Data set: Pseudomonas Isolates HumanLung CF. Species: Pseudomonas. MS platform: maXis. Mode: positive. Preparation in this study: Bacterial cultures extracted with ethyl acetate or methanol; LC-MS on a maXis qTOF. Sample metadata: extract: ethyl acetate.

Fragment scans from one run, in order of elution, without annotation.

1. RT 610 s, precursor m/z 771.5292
195.001 100
769.494 60
413.267 38
430.920 24
184.071 19
226.951 18
577.511 18
576.513 17
111.120 16
115.078 15
135.005 14
301.002 14
296.915 14
194.965 13
243.252 13
265.970 13
412.692 13
603.523 13

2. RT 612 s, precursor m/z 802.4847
413.266 100
414.269 23
799.479 18
301.139 12
734.455 12
244.172 10
302.150 8
265.960 7
161.146 7
415.235 7
244.017 7
733.718 7
392.895 7
185.078 7
444.255 6
153.090 6
311.265 6
447.173 6

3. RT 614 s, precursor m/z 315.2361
313.214 100
273.841 63
149.060 61
313.124 57
95.918 51
175.066 51
176.065 51
187.051 51
313.171 51
148.066 49
202.083 49
313.361 49
236.005 47
199.098 46
279.102 44
279.195 43
301.213 43
299.320 42

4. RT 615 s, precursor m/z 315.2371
175.065 100
313.208 66
174.055 65
257.182 61
313.366 45
213.131 40
170.092 39
172.875 37
154.084 36
125.138 35
123.932 33
136.031 33
296.331 33
313.141 33
129.097 32
245.058 32
199.113 31
47.975 31

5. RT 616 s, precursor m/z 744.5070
709.378 100
195.004 25
164.004 17
575.496 16
693.350 16
741.527 13
226.952 13
121.104 12
742.526 12
740.520 11
339.284 10
576.505 10
306.203 9
243.921 9
469.930 9
73.095 8
296.892 8
184.075 8

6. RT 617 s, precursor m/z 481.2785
441.305 100
223.979 58
308.915 53
240.969 51
479.277 50
442.291 48
463.379 44
425.273 44
298.977 42
479.183 42
408.135 39
278.920 38
389.952 37
237.114 35
296.903 35
414.843 34
413.246 31

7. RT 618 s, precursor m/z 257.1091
239.149 100
255.161 89
119.083 53
190.150 52
177.991 50
197.771 49
173.108 48
175.066 45
195.118 45
204.011 44
240.114 42
225.071 41
199.060 40
187.011 39
211.123 39
153.126 38
158.107 38
187.065 38

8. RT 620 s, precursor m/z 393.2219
149.023 100
390.188 92
108.093 86
329.973 85
111.082 76
270.972 73
363.186 73
391.324 73
206.205 66
217.931 66
391.159 66
391.092 64
351.344 63
245.150 61
391.240 58

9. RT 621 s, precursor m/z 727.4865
591.529 100
725.503 70
685.438 46
309.825 42
551.503 41
246.111 36
573.885 36
590.898 36
315.935 36
580.564 35
120.960 34
320.154 34
339.712 34
435.337 34
250.875 32
398.191 32
456.891 32
689.490 32

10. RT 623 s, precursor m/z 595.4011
525.281 100
173.076 70
368.125 68
311.303 59
461.881 58
309.206 52
347.168 52
332.156 50
393.031 50
555.465 50
227.198 48
593.337 48
255.930 47
226.048 45
255.068 45
538.291 45
578.485 44
198.090 43

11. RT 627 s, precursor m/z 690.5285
549.486 100
547.472 97
550.492 65
688.487 45
548.471 32
311.255 20
549.569 18
149.135 17
237.223 16
280.261 16
97.101 12
551.497 12
282.275 12
271.079 10
177.158 9
163.153 8
122.085 8
137.133 8

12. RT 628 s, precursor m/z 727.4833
685.431 100
591.542 70
725.467 62
234.155 59
345.236 57
185.160 56
657.370 53
413.212 51
120.991 50
352.890 50
724.509 50
177.895 50
693.421 50
184.068 49
174.946 48
253.061 47
648.951 47
538.869 46

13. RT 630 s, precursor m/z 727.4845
685.434 100
309.098 72
484.005 67
257.138 64
609.908 64
723.470 63
266.254 62
640.427 62
417.222 61
467.375 61
605.983 61
724.561 61
604.329 59
644.907 59
304.977 58
348.189 58
385.252 58
655.353 58

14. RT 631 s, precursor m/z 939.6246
226.953 100
935.665 94
732.454 90
888.582 81
734.477 80
780.469 79
761.471 75
101.074 72
128.894 70
549.284 70
593.301 70
158.970 65
663.421 65
271.087 62
244.942 61
220.178 57
760.484 57
765.497 54

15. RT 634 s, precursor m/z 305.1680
303.140 100
171.137 67
280.177 55
238.919 48
182.158 41
133.082 36
303.113 33

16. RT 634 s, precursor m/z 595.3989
525.272 100
158.965 70
494.908 70
257.215 64
265.966 64
529.308 63
334.106 62
548.789 62
185.883 59
227.126 59
565.570 58
469.916 56
567.796 56
593.275 56
303.137 55
587.397 55
424.819 54
461.898 54

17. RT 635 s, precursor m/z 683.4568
547.469 100
681.397 38
521.457 37
543.423 34
612.435 34
226.952 30
566.829 29
613.357 29
173.085 28
619.550 28
658.907 28
399.240 28
681.490 28
135.114 27
153.128 27
638.846 26
413.204 25
563.428 25

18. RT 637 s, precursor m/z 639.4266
637.348 100
311.302 89
292.871 82
637.401 81
495.441 79
137.129 75
257.142 71
434.160 71
568.584 70
637.465 67
412.392 66
405.419 64
505.334 62
272.182 60
294.935 60
332.174 60
336.931 60
596.203 60

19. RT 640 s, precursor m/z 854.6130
441.298 100
315.156 12
442.304 11
791.491 10
265.955 10
146.981 9
253.147 9
399.734 9
197.975 8
198.976 8
262.882 8
785.656 8
318.953 8
242.941 8
851.857 7
142.945 7
378.827 7
723.855 7

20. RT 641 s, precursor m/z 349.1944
347.156 100
160.131 94
98.105 47
149.022 45
281.131 39
227.159 35
251.206 35
189.909 34
218.175 32
338.137 31

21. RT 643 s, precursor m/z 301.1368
283.172 100
68.950 80
184.886 71
196.974 70
264.054 68
221.983 67
250.072 67
195.858 64
204.987 64
207.975 64
215.091 64
299.239 64
224.200 61
62.071 59
174.049 58
299.198 52

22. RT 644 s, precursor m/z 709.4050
706.442 100
663.454 83
707.442 79
135.119 75
549.494 61
270.975 55
237.219 51
414.211 48
120.967 47
401.948 47
707.166 46
226.949 43
164.010 41
706.495 41
548.474 40
569.445 40
207.789 40
668.429 40

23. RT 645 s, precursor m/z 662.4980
521.456 100
522.456 32
523.460 16
311.257 14
362.927 13
569.903 12
96.103 12
201.106 12
525.274 12
441.215 11
498.922 11
111.117 11
394.883 10
244.226 10
658.391 10
226.955 10
121.100 9
245.069 9

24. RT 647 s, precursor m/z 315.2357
313.203 100
175.061 41
206.163 23
186.053 22
299.128 22
215.100 20
214.852 20
120.042 19
147.933 19
168.103 18
257.179 18
235.236 17
245.100 17
313.104 17
159.066 17
165.118 16
176.943 16
248.733 16

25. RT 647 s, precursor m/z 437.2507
173.077 100
227.198 100
410.986 92
273.059 87
380.691 87
287.897 81
252.880 79
337.128 79
396.355 79
435.341 79
253.061 73
331.170 73
435.199 73
216.927 71
320.859 69
292.816 67
435.232 60

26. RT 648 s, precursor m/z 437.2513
61.053 100
184.893 98
195.886 95
354.948 80
343.411 79
316.681 75
430.518 75
117.038 74
320.877 70
353.113 69
287.141 67
394.281 67
147.998 66
165.011 66
239.162 64
434.308 64
375.202 62
401.270 62

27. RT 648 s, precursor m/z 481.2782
441.298 100
442.296 33
343.924 10
332.308 10
479.466 10
228.236 8
478.503 8
309.135 8
479.415 8
226.946 8
277.141 8
133.091 8
243.213 8
229.229 7
377.665 7
479.275 7
425.118 7
478.281 7

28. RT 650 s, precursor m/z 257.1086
175.064 100
203.117 89
215.792 68
102.876 66
178.862 61
239.152 59
161.047 58
193.086 55
195.121 55
100.925 54
177.105 54
212.139 54
223.128 54
255.147 54
237.126 51
173.105 50
114.147 47
255.182 46

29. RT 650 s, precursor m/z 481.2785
441.297 100
442.300 41
411.231 13
232.134 12
288.072 11
478.312 11
270.147 11
474.797 10
478.547 10
201.029 10
255.166 10
479.310 10
355.274 10
437.352 10
259.116 9
267.169 9
295.266 9
479.263 9

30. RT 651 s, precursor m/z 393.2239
128.075 100
123.103 86
195.132 76
165.167 74
391.194 71
322.972 62
391.375 61
137.108 59
349.292 56
381.335 56
129.989 55

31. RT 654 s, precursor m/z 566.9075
226.949 100
430.913 89
362.927 86
522.558 80
565.356 63
523.567 57
158.962 43
363.952 34
45.000 28
564.520 27
218.104 26
227.951 26
161.017 26
302.178 26
282.309 25
393.910 25
500.931 25
521.381 25

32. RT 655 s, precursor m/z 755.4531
711.380 100
712.381 69
710.384 40
713.385 20
695.348 9
694.357 6
709.378 6
696.353 3

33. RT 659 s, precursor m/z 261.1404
175.062 100
259.112 92
259.073 53
128.145 45
257.010 43
176.069 42
215.228 42
189.081 41
259.209 41
241.803 39
243.812 39
170.181 37
88.922 36
173.113 36
259.147 36
159.067 35
159.926 35
187.051 35

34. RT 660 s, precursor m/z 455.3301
315.154 100
453.214 91
190.024 77
453.320 68
160.954 66
189.013 62
384.217 62
320.860 61
161.181 59
279.711 59
330.175 59
239.923 58
244.117 58
441.181 57
453.063 57
311.178 55
320.047 55
452.221 55

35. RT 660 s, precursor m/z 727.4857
167.981 100
686.435 98
685.431 91
725.836 61
709.741 53
111.086 50
725.385 50
322.297 48
632.170 46
291.171 44
198.973 42
595.239 42
134.091 40
164.002 40
427.111 40
725.523 40
264.933 39
661.453 39

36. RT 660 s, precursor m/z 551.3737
481.261 100
549.338 54
466.446 46
186.089 43
277.102 40
329.727 39
549.534 39
300.841 38
454.936 38
332.217 35
385.220 35
213.978 34
433.327 34
522.566 34
425.225 33
296.330 32
506.291 32
303.175 31

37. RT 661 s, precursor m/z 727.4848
685.436 100
686.431 74
299.192 73
413.206 68
725.487 68
162.985 65
184.081 57
226.955 57
587.893 54
200.962 53
563.513 53
179.971 51
284.188 51
315.182 51
474.057 51
156.074 48
525.844 47
593.013 45

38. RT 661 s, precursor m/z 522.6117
455.307 100
412.439 63
341.397 57
272.264 55
515.338 55
283.270 54
488.532 54
520.314 53
415.487 52
151.037 51
496.812 49
226.949 48
229.112 48
320.865 47
488.743 46
288.285 45
316.006 45
184.891 44

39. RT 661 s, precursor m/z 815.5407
456.313 100
813.564 91
336.959 73
455.310 70
813.500 69
266.038 67
168.087 58
200.147 56
337.117 56
481.944 54
168.064 52
292.238 52
129.131 51
365.145 49
381.153 49
542.931 49
608.868 49
547.312 48

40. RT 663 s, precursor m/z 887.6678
455.312 100
456.314 46
884.548 13
885.584 13
883.832 10
872.073 9
244.173 9
469.927 9
885.504 9
435.296 9
674.566 9
451.302 8
885.320 8
455.514 8
457.314 8
94.068 8
430.993 8
520.464 8

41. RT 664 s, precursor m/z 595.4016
399.049 100
593.393 88
243.124 85
526.281 83
369.153 82
304.969 76
119.087 72
529.936 72
462.377 71
226.950 69
413.187 68
175.130 67
421.279 67
155.075 65
438.765 65
284.994 64
456.313 64
217.103 61

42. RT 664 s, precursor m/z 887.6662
455.314 100
456.318 36
226.947 14
453.296 9
457.320 9
469.942 9
355.954 9
365.131 9
732.472 9
870.411 9
194.180 8
635.010 8
228.998 8
427.658 8
573.333 8
885.554 8
231.086 8
457.285 8

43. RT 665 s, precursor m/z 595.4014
593.370 100
171.064 92
175.138 84
210.115 79
526.280 77
177.129 72
491.867 71
534.553 71
268.961 69
122.096 68
592.293 68
173.074 67
442.285 64
156.079 63
247.195 63
256.978 63
306.145 63
558.569 61

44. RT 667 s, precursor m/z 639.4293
226.952 100
569.313 88
283.265 77
455.322 67
637.427 59
142.065 56
367.873 53
240.110 52
431.910 52
636.349 51
166.006 50
507.607 49
554.368 47
246.104 46
311.296 45
375.206 45
573.289 43
122.102 41

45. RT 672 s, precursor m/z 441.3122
438.241 100
185.195 56
129.991 53
438.328 51
402.216 50
69.026 46
367.210 46
437.861 41
397.426 39
439.224 39
283.254 39
309.276 37
275.118 36
324.893 36
241.049 35
355.147 35
425.283 35
315.108 34

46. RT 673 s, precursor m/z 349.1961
347.124 100
158.002 86
265.083 86
160.135 83
265.965 73
142.127 71
197.080 71
307.288 71
281.101 70
218.175 68
281.021 68
149.027 67
98.907 65
278.140 63
279.120 62
273.204 60
226.946 59
308.790 59

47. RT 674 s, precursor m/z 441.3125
439.343 100
438.244 90
399.243 84
133.091 67
273.096 64
316.109 63
309.286 60
405.438 60
234.886 59
389.473 57
247.230 54
257.898 52
379.725 52
139.070 48
318.114 48
401.290 48
173.077 47
218.916 47

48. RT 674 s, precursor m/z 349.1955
124.067 100
218.172 88
163.036 72
219.175 68
276.877 68
339.041 64
213.010 62
313.774 60
103.039 58
174.144 56
227.066 56
206.066 55
142.120 53
144.947 53
308.262 53
347.161 53
173.077 51
331.261 51

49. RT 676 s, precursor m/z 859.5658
791.478 100
198.976 85
441.299 43
158.961 35
226.951 29
464.922 27
857.551 27
270.989 27
577.878 26
732.467 23
793.495 23
165.011 23
345.014 22
611.506 22
803.084 22
453.309 21
339.298 20
844.526 20

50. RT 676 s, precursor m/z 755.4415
711.381 100
712.383 62
710.384 41
713.386 19
695.347 5
696.351 3
714.385 3

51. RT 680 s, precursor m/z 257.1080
175.058 100
200.816 74
240.123 73
126.119 71
211.129 68
151.096 64
202.163 64
129.983 60
226.131 59
239.150 59
255.149 59
101.887 58
130.065 58
146.061 56
160.836 56
189.099 56
255.185 55
137.897 53

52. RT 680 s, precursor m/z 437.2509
149.023 100
357.217 89
353.129 81
135.003 80
435.230 80
349.780 69
323.073 65
371.163 64
333.289 61
367.115 61
369.207 61
192.998 59
298.345 59
371.220 58
435.299 58
328.046 56
435.458 56
295.184 54

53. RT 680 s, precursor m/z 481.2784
441.301 100
479.251 30
112.859 28
172.117 25
217.102 24
216.828 22
307.197 22
399.249 21
436.268 20
442.345 20
141.121 20
155.107 20
321.816 20
261.068 20
324.767 19
411.725 19
442.303 19
460.762 19

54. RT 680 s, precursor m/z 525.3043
522.593 100
523.600 85
270.274 20
272.708 17
368.064 17
127.037 16
480.519 15
276.268 14
420.892 14
455.319 14
235.188 14
269.194 14
523.238 14
509.327 14
308.129 13
336.201 13
254.142 13
133.080 13

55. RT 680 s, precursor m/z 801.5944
799.478 100
732.455 79
265.967 67
228.204 57
441.309 57
270.972 51
583.401 43
797.607 43
158.964 40
447.823 40
733.355 40
217.101 38
649.414 38
369.918 38
622.999 38
435.197 37
354.911 36
389.241 36

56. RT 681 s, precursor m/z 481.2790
441.301 100
442.300 40
256.263 33
265.968 29
459.788 28
414.276 25
312.268 25
344.401 25
226.940 23
257.260 22
229.863 21
333.227 21
478.338 21
332.791 21
434.338 21
228.232 20
333.158 20
445.375 20

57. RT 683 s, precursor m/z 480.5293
441.299 100
477.493 52
256.269 47
478.315 45
127.154 37
449.213 29
465.403 28
478.257 28
210.107 28
95.858 26
216.922 26
116.105 26
206.088 25
304.691 25
411.309 25
316.703 24
141.126 24
51.031 22

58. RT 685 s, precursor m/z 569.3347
362.935 100
226.949 79
158.964 69
430.915 63
302.169 59
522.568 53
363.921 52
396.158 47
567.300 46
315.271 43
567.383 43
567.470 43
339.192 42
520.375 42
385.213 40
567.440 40
522.056 40
90.990 39

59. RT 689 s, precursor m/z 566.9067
226.951 100
362.925 86
158.964 80
565.376 70
282.282 57
523.568 52
564.421 51
430.913 44
360.130 35
522.551 35
270.279 33
227.210 32
379.288 30
512.066 30
565.315 30
156.988 29
253.065 29
431.923 28

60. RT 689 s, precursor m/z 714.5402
711.429 100
164.007 52
575.500 48
710.464 43
576.510 40
711.466 34
711.589 30
711.380 29
712.487 29
151.150 28
265.962 22
570.465 20
212.206 20
137.132 19
120.971 18
414.281 18
357.962 17
364.212 17

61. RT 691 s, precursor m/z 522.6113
480.511 100
481.511 37
256.262 19
184.889 10
226.958 10
503.298 9
228.228 9
402.874 9
306.197 9
520.338 9
511.988 9
340.861 9
171.056 8
270.327 8
273.898 8
456.313 8
381.297 8
270.277 8

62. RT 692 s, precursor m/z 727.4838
685.433 100
724.489 95
589.514 88
265.961 65
657.368 62
362.194 50
184.062 47
572.638 46
585.474 46
430.923 45
654.237 45
686.434 45
273.188 43
623.823 43
209.194 41
233.105 41
725.345 41
147.116 40

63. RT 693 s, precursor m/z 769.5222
195.005 100
288.194 82
286.180 46
566.899 39
289.194 36
226.951 32
576.507 29
290.196 26
291.230 25
198.979 23
158.966 22
575.505 22
766.535 22
766.471 21
430.917 19
287.177 19
767.534 17
647.962 15

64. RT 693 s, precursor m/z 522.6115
480.512 100
481.521 27
520.325 16
455.300 13
256.268 13
228.276 11
228.240 10
520.815 10
189.177 9
215.818 9
265.154 9
149.070 9
437.125 9
443.353 9
210.116 9
270.246 9
270.282 9
327.350 9

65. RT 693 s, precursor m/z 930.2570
371.098 100
357.073 75
431.083 68
791.481 66
299.063 50
792.489 49
372.096 40
863.537 38
859.540 36
928.453 35
281.052 34
927.463 34
359.071 34
656.366 33
798.821 31
259.075 31
778.504 31
285.011 30

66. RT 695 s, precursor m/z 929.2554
371.099 100
355.069 89
373.095 82
356.067 68
198.978 67
357.072 66
372.102 61
926.261 58
430.091 57
791.482 52
447.121 45
429.087 43
283.052 43
265.961 37
927.451 37
445.126 36
359.030 32
342.024 32

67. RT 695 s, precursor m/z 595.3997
525.294 100
456.331 68
593.376 55
593.645 43
226.953 41
474.557 41
328.212 39
532.175 39
283.120 38
388.936 38
526.281 38
548.279 38
592.962 38
544.362 36
273.126 34
592.569 34
212.169 33
430.949 33

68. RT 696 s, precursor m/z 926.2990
355.072 100
371.100 84
281.047 59
356.074 57
223.066 56
373.097 56
359.032 55
267.000 53
357.067 50
922.013 47
445.117 43
372.103 42
341.016 40
198.971 37
429.097 37
923.706 31
297.084 29
415.033 29

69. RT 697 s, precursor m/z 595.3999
525.292 100
592.438 88
547.281 80
96.080 77
593.366 68
154.065 62
517.361 59
592.334 58
431.217 56
524.568 54
566.499 54
174.084 49
458.863 49
565.552 49
593.313 49
171.065 48
320.864 48
213.149 47

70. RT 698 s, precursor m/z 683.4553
681.406 100
382.149 63
613.340 55
547.476 49
189.172 47
679.459 47
224.877 45
147.070 44
378.258 43
318.182 42
153.089 42
521.456 40
465.253 39
147.133 38
391.187 38
271.015 37
477.413 37
164.011 37

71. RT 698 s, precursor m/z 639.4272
569.314 100
637.394 84
512.336 63
637.340 62
199.091 60
571.321 60
375.203 59
338.961 58
570.320 58
154.026 57
341.259 56
270.973 55
368.030 55
382.262 55
259.108 53
282.963 52
122.093 51
315.218 51

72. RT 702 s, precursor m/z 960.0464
480.513 100
481.519 42
483.341 15
272.196 12
760.483 12
293.179 11
216.923 10
217.101 10
684.008 10
226.947 10
270.970 10
403.251 10
361.268 9
639.921 9
471.066 9
851.725 9
960.047 9
232.909 9

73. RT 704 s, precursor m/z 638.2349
226.951 100
362.926 64
569.314 41
553.316 40
158.964 39
455.825 35
266.819 34
376.940 31
215.138 30
364.261 28
197.117 28
297.202 28
342.856 28
90.981 26
567.337 26
593.616 26
133.098 26
283.259 26

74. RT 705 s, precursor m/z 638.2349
226.951 100
430.912 82
636.107 77
156.080 70
634.428 63
167.114 61
570.327 57
569.308 54
217.051 53
635.104 52
235.777 50
260.236 50
553.291 47
551.361 46
200.094 46
173.137 43
310.310 43
567.312 42
